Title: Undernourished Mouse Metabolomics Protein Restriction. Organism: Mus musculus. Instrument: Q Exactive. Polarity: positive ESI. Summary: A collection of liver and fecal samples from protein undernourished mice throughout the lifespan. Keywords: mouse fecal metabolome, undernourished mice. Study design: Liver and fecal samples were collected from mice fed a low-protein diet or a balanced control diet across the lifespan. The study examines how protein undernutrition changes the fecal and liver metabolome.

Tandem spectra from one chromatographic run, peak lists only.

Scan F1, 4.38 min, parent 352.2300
ion at 307.169, 28 | ion at 289.160, 16 | ion at 274.095, 5 | ion at 184.100, 20 | ion at 182.084, 43
ion at 170.084, 5 | ion at 166.089, 21 | ion at 164.073, 100 | ion at 152.073, 12 | ion at 138.093, 34
ion at 136.078, 30 | ion at 126.093, 6 | ion at 124.078, 47 | ion at 121.030, 6 | ion at 113.061, 4

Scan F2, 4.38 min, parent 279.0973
ion at 279.097, 99 | ion at 219.060, 35 | ion at 204.047, 11 | ion at 201.050, 26 | ion at 156.013, 4
ion at 149.026, 100 | ion at 124.089, 13 | ion at 120.083, 7 | ion at 108.046, 9 | ion at 92.051, 9
ion at 57.071, 5

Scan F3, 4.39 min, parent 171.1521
ion at 171.152, 98 | ion at 148.979, 12 | ion at 130.968, 8 | ion at 125.098, 8 | ion at 111.082, 13
ion at 89.941, 6 | ion at 89.072, 94 | ion at 83.087, 32 | ion at 72.045, 100 | ion at 69.071, 6
ion at 55.055, 25

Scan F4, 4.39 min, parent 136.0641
ion at 136.064, 100 | ion at 119.051, 2 | ion at 119.037, 5 | ion at 118.067, 12 | ion at 91.056, 22
ion at 72.034, 1

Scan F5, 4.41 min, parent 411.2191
ion at 411.218, 100 | ion at 263.176, 7 | ion at 234.782, 7 | ion at 226.278, 7 | ion at 155.071, 8
ion at 147.926, 6 | ion at 139.053, 76 | ion at 121.042, 34 | ion at 99.046, 7 | ion at 79.055, 11
ion at 71.087, 6 | ion at 70.066, 7 | ion at 55.055, 9

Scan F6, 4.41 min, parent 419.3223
ion at 401.825, 4 | ion at 293.757, 4 | ion at 149.026, 89 | ion at 107.074, 4 | ion at 85.102, 59
ion at 71.087, 100 | ion at 57.071, 46

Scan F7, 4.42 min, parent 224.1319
ion at 224.131, 100 | ion at 200.975, 4 | ion at 165.057, 37 | ion at 159.972, 4 | ion at 155.977, 4
ion at 121.067, 23 | ion at 119.051, 9 | ion at 113.965, 4 | ion at 105.046, 3 | ion at 103.056, 3
ion at 95.051, 6 | ion at 93.071, 71 | ion at 91.056, 21 | ion at 79.055, 24 | ion at 77.040, 3
ion at 60.082, 8 | ion at 58.066, 15

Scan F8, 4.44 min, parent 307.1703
ion at 289.159, 10 | ion at 184.100, 7 | ion at 182.084, 29 | ion at 166.089, 12 | ion at 164.073, 100
ion at 152.073, 13 | ion at 138.093, 43 | ion at 136.078, 53 | ion at 126.093, 8 | ion at 124.078, 47
ion at 96.082, 4 | ion at 81.071, 7

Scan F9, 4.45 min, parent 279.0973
ion at 279.097, 85 | ion at 219.060, 27 | ion at 204.047, 9 | ion at 201.049, 19 | ion at 173.054, 5
ion at 149.026, 100 | ion at 124.089, 9 | ion at 108.046, 6 | ion at 92.051, 5 | ion at 57.071, 6

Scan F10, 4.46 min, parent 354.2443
ion at 323.330, 4 | ion at 309.185, 63 | ion at 291.174, 94 | ion at 184.100, 19 | ion at 166.089, 50
ion at 138.094, 10 | ion at 126.093, 100 | ion at 83.087, 81 | ion at 55.055, 50

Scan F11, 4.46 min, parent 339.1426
ion at 198.061, 97 | ion at 180.050, 100 | ion at 172.802, 5 | ion at 152.055, 79 | ion at 138.093, 9
ion at 124.078, 48 | ion at 121.088, 4 | ion at 96.082, 11 | ion at 88.901, 4

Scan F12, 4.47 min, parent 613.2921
ion at 516.305, 14 | ion at 498.295, 35 | ion at 480.285, 59 | ion at 462.273, 100 | ion at 337.256, 36
ion at 319.246, 23 | ion at 227.147, 17 | ion at 213.167, 17 | ion at 209.135, 29 | ion at 208.067, 18
ion at 199.151, 21 | ion at 159.119, 15 | ion at 157.104, 20 | ion at 126.024, 99 | ion at 107.087, 15
ion at 105.071, 17 | ion at 95.087, 12 | ion at 81.071, 14

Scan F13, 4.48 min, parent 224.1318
ion at 224.131, 100 | ion at 165.057, 36 | ion at 159.971, 3 | ion at 155.977, 5 | ion at 126.024, 3
ion at 121.067, 25 | ion at 119.051, 9 | ion at 113.965, 4 | ion at 105.046, 3 | ion at 103.056, 3
ion at 95.050, 6 | ion at 93.071, 69 | ion at 91.056, 19 | ion at 79.055, 24 | ion at 73.066, 11
ion at 60.082, 12 | ion at 59.050, 3 | ion at 58.066, 16

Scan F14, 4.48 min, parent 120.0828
ion at 120.083, 100 | ion at 103.056, 38 | ion at 93.071, 11 | ion at 91.056, 3

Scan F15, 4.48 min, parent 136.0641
ion at 136.064, 100 | ion at 119.051, 3 | ion at 119.037, 4 | ion at 118.067, 12 | ion at 105.142, 1
ion at 91.056, 17 | ion at 87.952, 1 | ion at 50.978, 1

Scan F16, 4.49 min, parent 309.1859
ion at 309.185, 8 | ion at 291.174, 63 | ion at 184.100, 18 | ion at 166.089, 46 | ion at 138.093, 16
ion at 126.093, 100 | ion at 95.087, 5 | ion at 83.087, 88 | ion at 55.055, 52

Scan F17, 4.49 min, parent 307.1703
ion at 289.158, 9 | ion at 184.100, 7 | ion at 182.084, 27 | ion at 166.089, 15 | ion at 164.073, 100
ion at 152.073, 16 | ion at 138.093, 48 | ion at 136.078, 62 | ion at 126.093, 7 | ion at 124.078, 32
ion at 96.082, 4

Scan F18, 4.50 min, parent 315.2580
ion at 269.106, 11 | ion at 259.194, 32 | ion at 203.131, 100 | ion at 185.120, 12 | ion at 149.098, 12
ion at 139.114, 44 | ion at 131.087, 9 | ion at 121.103, 51 | ion at 107.087, 10 | ion at 97.103, 12
ion at 97.066, 11 | ion at 95.087, 12 | ion at 93.071, 25 | ion at 83.050, 10 | ion at 81.071, 24
ion at 79.055, 16 | ion at 69.071, 29 | ion at 67.055, 10

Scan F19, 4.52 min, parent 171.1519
ion at 171.152, 98 | ion at 148.979, 14 | ion at 130.968, 5 | ion at 111.082, 15 | ion at 107.952, 4
ion at 100.113, 5 | ion at 93.071, 6 | ion at 89.941, 11 | ion at 89.072, 76 | ion at 83.087, 30
ion at 72.045, 100 | ion at 69.071, 4 | ion at 55.055, 23

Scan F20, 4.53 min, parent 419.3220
ion at 149.026, 76 | ion at 127.150, 8 | ion at 85.102, 48 | ion at 71.087, 100 | ion at 57.071, 48

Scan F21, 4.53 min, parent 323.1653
ion at 305.190, 5 | ion at 182.084, 73 | ion at 180.105, 11 | ion at 168.104, 17 | ion at 164.073, 100
ion at 162.057, 7 | ion at 138.093, 6 | ion at 136.078, 47 | ion at 124.078, 31 | ion at 108.082, 28
ion at 96.082, 7

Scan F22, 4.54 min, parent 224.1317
ion at 224.131, 100 | ion at 200.975, 3 | ion at 165.057, 41 | ion at 155.977, 4 | ion at 121.067, 23
ion at 119.051, 8 | ion at 113.965, 4 | ion at 103.055, 3 | ion at 95.050, 6 | ion at 93.071, 75
ion at 91.056, 19 | ion at 79.055, 21 | ion at 73.066, 9 | ion at 60.082, 8 | ion at 58.066, 13

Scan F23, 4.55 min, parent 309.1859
ion at 309.185, 7 | ion at 297.943, 5 | ion at 291.174, 47 | ion at 184.099, 54 | ion at 179.844, 5
ion at 166.089, 100 | ion at 138.093, 45 | ion at 126.093, 96 | ion at 108.082, 7 | ion at 95.087, 11
ion at 83.087, 91 | ion at 55.055, 58

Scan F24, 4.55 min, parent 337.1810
ion at 196.100, 5 | ion at 182.084, 77 | ion at 164.073, 100 | ion at 136.078, 51 | ion at 124.078, 21
ion at 96.082, 5

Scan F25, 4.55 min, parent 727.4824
ion at 539.364, 18 | ion at 511.365, 10 | ion at 440.294, 9 | ion at 426.276, 10 | ion at 383.273, 6
ion at 327.207, 8 | ion at 313.191, 6 | ion at 270.185, 19 | ion at 228.137, 7 | ion at 225.163, 11
ion at 197.168, 7 | ion at 185.168, 14 | ion at 171.115, 20 | ion at 143.120, 30 | ion at 129.104, 11
ion at 86.098, 58 | ion at 72.082, 100 | ion at 55.055, 6

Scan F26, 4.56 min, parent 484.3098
ion at 484.309, 100 | ion at 466.296, 9 | ion at 438.301, 7 | ion at 420.288, 5 | ion at 299.995, 3
ion at 156.079, 14 | ion at 120.148, 3 | ion at 112.088, 6 | ion at 110.073, 70 | ion at 95.062, 9
ion at 95.051, 3 | ion at 93.046, 5 | ion at 83.087, 4 | ion at 83.062, 7 | ion at 81.071, 3
ion at 69.071, 5 | ion at 67.055, 6 | ion at 55.055, 5

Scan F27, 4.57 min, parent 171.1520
ion at 171.152, 100 | ion at 148.979, 9 | ion at 147.896, 4 | ion at 130.968, 6 | ion at 125.098, 7
ion at 111.082, 10 | ion at 107.952, 4 | ion at 107.087, 5 | ion at 100.114, 5 | ion at 93.071, 4
ion at 89.941, 6 | ion at 89.072, 90 | ion at 83.087, 27 | ion at 72.045, 91 | ion at 72.016, 4
ion at 55.055, 29

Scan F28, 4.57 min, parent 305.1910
ion at 305.189, 4 | ion at 287.142, 7 | ion at 245.168, 6 | ion at 245.132, 5 | ion at 180.105, 100
ion at 166.089, 13 | ion at 164.073, 9 | ion at 138.093, 11 | ion at 136.078, 8 | ion at 124.078, 7
ion at 121.091, 7 | ion at 120.082, 8 | ion at 110.098, 5 | ion at 108.082, 7 | ion at 95.087, 7
ion at 55.055, 5

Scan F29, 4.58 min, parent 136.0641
ion at 136.064, 100 | ion at 119.037, 4 | ion at 118.067, 14 | ion at 94.041, 2 | ion at 91.056, 15
ion at 75.883, 1

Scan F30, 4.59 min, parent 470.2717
ion at 470.272, 100 | ion at 367.755, 8 | ion at 345.185, 71 | ion at 345.147, 12 | ion at 285.162, 12
ion at 272.155, 8 | ion at 213.142, 8 | ion at 178.088, 17 | ion at 166.089, 26 | ion at 142.942, 8
ion at 126.093, 13 | ion at 124.078, 16 | ion at 94.947, 6 | ion at 83.087, 37 | ion at 66.993, 5
ion at 55.055, 20 | ion at 51.056, 6
